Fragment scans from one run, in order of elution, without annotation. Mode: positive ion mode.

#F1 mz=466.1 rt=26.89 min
466.2 = 1000; 465.2 = 54

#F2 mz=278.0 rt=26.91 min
278.0 = 1000; 276.1 = 385;
278.2 = 57

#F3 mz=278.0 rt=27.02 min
276.2 = 1000; 278.0 = 417;
278.2 = 251

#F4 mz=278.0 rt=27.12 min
276.2 = 1000; 278.1 = 159;
275.5 = 114; 275.8 = 94

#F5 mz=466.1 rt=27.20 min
466.0 = 1000; 464.3 = 597;
466.2 = 46

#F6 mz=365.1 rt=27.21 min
365.2 = 1000; 362.8 = 51;
365.4 = 45

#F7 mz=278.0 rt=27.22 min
276.2 = 1000; 278.0 = 461;
278.3 = 211; 275.5 = 180;
275.8 = 149

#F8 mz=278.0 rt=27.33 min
278.0 = 1000; 276.2 = 900;
278.3 = 627; 276.5 = 533

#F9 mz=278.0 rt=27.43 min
276.2 = 1000; 278.2 = 580;
276.5 = 167; 275.6 = 102

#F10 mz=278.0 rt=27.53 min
278.2 = 1000; 276.2 = 489;
276.0 = 87; 275.6 = 68

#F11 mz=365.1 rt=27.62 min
365.1 = 1000; 363.1 = 207;
365.2 = 205

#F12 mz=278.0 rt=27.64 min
278.2 = 1000; 277.9 = 277;
276.1 = 174; 276.2 = 79

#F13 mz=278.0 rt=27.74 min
276.1 = 1000; 278.3 = 846;
277.9 = 386

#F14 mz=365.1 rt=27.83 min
365.1 = 1000; 363.2 = 184

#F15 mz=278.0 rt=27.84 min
276.0 = 1000; 278.1 = 972;
278.3 = 590

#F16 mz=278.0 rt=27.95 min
278.1 = 1000; 276.0 = 352

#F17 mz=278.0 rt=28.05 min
278.1 = 1000; 276.1 = 687

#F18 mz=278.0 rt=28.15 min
276.0 = 1000; 278.1 = 620

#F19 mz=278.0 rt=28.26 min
278.0 = 1000; 276.0 = 940;
278.3 = 90

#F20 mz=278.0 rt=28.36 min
276.1 = 1000; 278.0 = 772;
278.3 = 87

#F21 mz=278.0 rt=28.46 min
276.2 = 1000; 278.0 = 432

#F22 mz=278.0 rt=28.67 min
278.0 = 1000; 276.2 = 120;
278.3 = 76

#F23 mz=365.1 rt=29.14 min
365.1 = 1000; 363.2 = 401;
365.3 = 280

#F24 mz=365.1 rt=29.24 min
365.2 = 1000; 363.2 = 235

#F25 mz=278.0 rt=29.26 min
278.0 = 1000; 276.1 = 90;
275.8 = 10

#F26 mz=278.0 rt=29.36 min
278.0 = 1000; 278.2 = 35;
276.1 = 16; 275.8 = 16

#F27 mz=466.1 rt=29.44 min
464.1 = 1000; 466.0 = 416

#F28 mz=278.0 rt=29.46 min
277.9 = 1000; 278.1 = 84;
276.2 = 65; 275.8 = 17

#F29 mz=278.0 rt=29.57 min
277.9 = 1000; 276.2 = 200;
278.2 = 182; 275.8 = 42

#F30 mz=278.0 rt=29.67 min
278.1 = 1000; 276.5 = 210;
276.1 = 57

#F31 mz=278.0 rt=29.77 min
278.1 = 1000; 276.5 = 163;
276.1 = 110

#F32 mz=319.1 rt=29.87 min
319.1 = 1000; 317.9 = 170

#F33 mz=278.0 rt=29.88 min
278.1 = 1000; 276.0 = 280

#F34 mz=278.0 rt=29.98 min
278.2 = 1000; 277.6 = 170;
276.0 = 163

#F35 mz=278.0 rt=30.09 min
278.2 = 1000; 276.1 = 232;
277.6 = 214; 276.5 = 130;
275.8 = 103

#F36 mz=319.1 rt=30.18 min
319.1 = 1000; 317.1 = 215

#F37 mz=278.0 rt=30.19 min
278.2 = 1000; 276.1 = 180;
276.5 = 68; 275.8 = 53

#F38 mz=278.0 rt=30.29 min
278.2 = 1000; 276.1 = 238

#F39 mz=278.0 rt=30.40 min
278.2 = 1000; 276.1 = 908;
277.9 = 691

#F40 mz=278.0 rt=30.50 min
278.3 = 1000; 277.9 = 958;
276.2 = 256

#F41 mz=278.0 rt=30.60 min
278.3 = 1000; 277.9 = 943;
276.2 = 317; 275.9 = 106

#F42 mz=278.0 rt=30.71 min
278.0 = 1000; 276.2 = 250;
275.5 = 125; 276.3 = 29

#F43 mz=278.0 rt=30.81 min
278.0 = 1000; 276.2 = 534;
278.3 = 142; 275.5 = 128

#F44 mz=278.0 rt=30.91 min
278.1 = 1000; 276.1 = 608;
278.2 = 85

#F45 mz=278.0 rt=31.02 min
278.1 = 1000; 276.2 = 683

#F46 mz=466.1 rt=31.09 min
464.0 = 1000

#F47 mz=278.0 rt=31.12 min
276.1 = 1000; 278.0 = 662;
276.3 = 220

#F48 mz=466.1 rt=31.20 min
464.2 = 1000; 466.0 = 181

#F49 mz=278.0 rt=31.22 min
276.1 = 1000; 278.1 = 926;
276.3 = 582

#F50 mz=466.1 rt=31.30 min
464.2 = 1000; 466.0 = 181

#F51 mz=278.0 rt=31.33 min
278.2 = 1000; 276.3 = 945;
277.9 = 415

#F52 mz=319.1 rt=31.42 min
319.2 = 1000; 317.1 = 80

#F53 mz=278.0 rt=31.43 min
278.0 = 1000; 278.2 = 733;
276.2 = 512

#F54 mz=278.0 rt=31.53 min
278.0 = 1000; 276.4 = 233;
278.2 = 110

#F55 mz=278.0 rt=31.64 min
277.2 = 1000; 278.1 = 108;
277.3 = 66; 278.4 = 22

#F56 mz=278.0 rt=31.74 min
278.1 = 1000; 276.3 = 117;
278.4 = 92

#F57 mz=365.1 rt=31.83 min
365.2 = 1000; 363.2 = 647;
364.8 = 193

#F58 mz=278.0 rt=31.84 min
278.1 = 1000; 276.3 = 103

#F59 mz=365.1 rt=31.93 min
365.1 = 1000; 365.3 = 858;
363.2 = 702; 364.8 = 502

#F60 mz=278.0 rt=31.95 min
278.2 = 1000; 276.1 = 606;
276.4 = 93; 278.3 = 81

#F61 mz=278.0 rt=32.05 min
276.1 = 1000; 278.3 = 812;
276.4 = 182

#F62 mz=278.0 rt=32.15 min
276.2 = 1000; 278.0 = 917;
277.8 = 298

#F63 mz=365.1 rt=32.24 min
365.1 = 1000; 363.3 = 211;
362.7 = 23

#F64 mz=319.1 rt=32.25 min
319.1 = 1000; 317.0 = 119

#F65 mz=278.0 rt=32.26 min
278.0 = 1000; 276.2 = 752;
278.2 = 134

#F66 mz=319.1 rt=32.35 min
319.1 = 1000; 317.0 = 118

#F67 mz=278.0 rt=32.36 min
278.1 = 1000; 276.2 = 198

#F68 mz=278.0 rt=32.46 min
278.2 = 1000; 276.2 = 262

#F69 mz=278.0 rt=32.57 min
278.2 = 1000; 277.9 = 610;
276.2 = 259

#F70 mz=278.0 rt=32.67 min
278.2 = 1000; 277.9 = 361;
276.2 = 147; 275.9 = 130

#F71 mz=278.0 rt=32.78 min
278.1 = 1000; 277.8 = 417;
275.9 = 261

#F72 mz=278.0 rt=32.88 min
278.1 = 1000; 277.8 = 969;
275.9 = 207

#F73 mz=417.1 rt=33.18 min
329.1 = 1000; 363.3 = 347;
255.2 = 345; 398.2 = 305;
381.2 = 290; 181.1 = 289;
343.1 = 280; 287.1 = 256;
210.0 = 241; 371.6 = 236;
284.0 = 225; 226.8 = 197;
225.0 = 193; 399.1 = 184

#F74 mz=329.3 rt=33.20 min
255.1 = 1000; 311.1 = 677;
137.1 = 576; 329.1 = 550;
181.0 = 272; 327.1 = 267;
252.9 = 237; 153.1 = 220;
310.3 = 197; 253.9 = 197;
283.0 = 196; 292.2 = 163;
209.0 = 163; 183.0 = 153

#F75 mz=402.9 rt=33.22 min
197.1 = 1000; 385.2 = 922;
255.1 = 819; 271.0 = 583;
261.1 = 353; 311.2 = 344;
123.2 = 341; 329.1 = 332;
151.2 = 254; 255.8 = 236;
241.0 = 201; 328.2 = 201;
327.1 = 178; 226.2 = 178

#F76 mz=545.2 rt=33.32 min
526.3 = 1000; 527.3 = 714;
283.1 = 609; 471.2 = 540;
267.1 = 485; 223.0 = 485;
285.1 = 410; 255.1 = 410;
415.2 = 372; 538.2 = 281;
325.2 = 240; 511.1 = 239;
352.2 = 224; 459.2 = 221

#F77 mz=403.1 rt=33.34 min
255.1 = 1000; 329.1 = 584;
385.3 = 489; 328.2 = 337;
283.2 = 257; 271.0 = 247;
197.0 = 245; 212.0 = 208;
123.2 = 190; 367.2 = 188;
270.0 = 151; 212.9 = 144;
345.3 = 142; 255.5 = 141

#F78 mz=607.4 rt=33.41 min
329.1 = 1000; 477.1 = 841;
345.2 = 819; 443.1 = 670;
271.1 = 643; 209.0 = 631;
285.0 = 465; 197.0 = 456;
387.1 = 447; 417.1 = 435;
385.1 = 417; 195.1 = 414;
419.1 = 395; 363.2 = 392

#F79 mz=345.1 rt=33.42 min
327.1 = 1000; 197.1 = 576;
345.2 = 574; 137.2 = 463;
326.1 = 427; 271.1 = 317;
284.1 = 314; 310.2 = 307;
307.9 = 299; 214.1 = 284;
286.1 = 282; 146.2 = 250;
207.1 = 249; 241.1 = 231

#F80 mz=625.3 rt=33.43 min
255.1 = 1000; 551.3 = 577;
271.0 = 453; 237.0 = 428;
197.1 = 395; 343.2 = 382;
267.1 = 336; 607.2 = 316;
361.1 = 291; 400.3 = 278;
345.0 = 268; 419.0 = 262;
213.0 = 261; 227.2 = 249

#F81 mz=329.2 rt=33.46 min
271.2 = 1000; 295.3 = 256;
124.2 = 163; 271.6 = 122;
236.9 = 110; 197.1 = 69;
123.1 = 61

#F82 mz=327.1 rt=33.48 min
285.9 = 1000; 125.3 = 633;
189.9 = 365; 135.3 = 354;
266.9 = 318; 249.2 = 269;
252.9 = 193; 248.3 = 107;
286.3 = 101; 233.1 = 97;
125.7 = 64

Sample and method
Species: Heteropterys umbellata
Acquired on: Amazon SL (Bruker Daltonics amaZon series)
Method: LC-MS/MS MRM positive mode, ion trap
Extract: 80% ethanol
Material: leaves
Project: Quantification and validation (MRM) of analysis - compounds isolated from Heteropterys umbellata (Malpighiaceae)
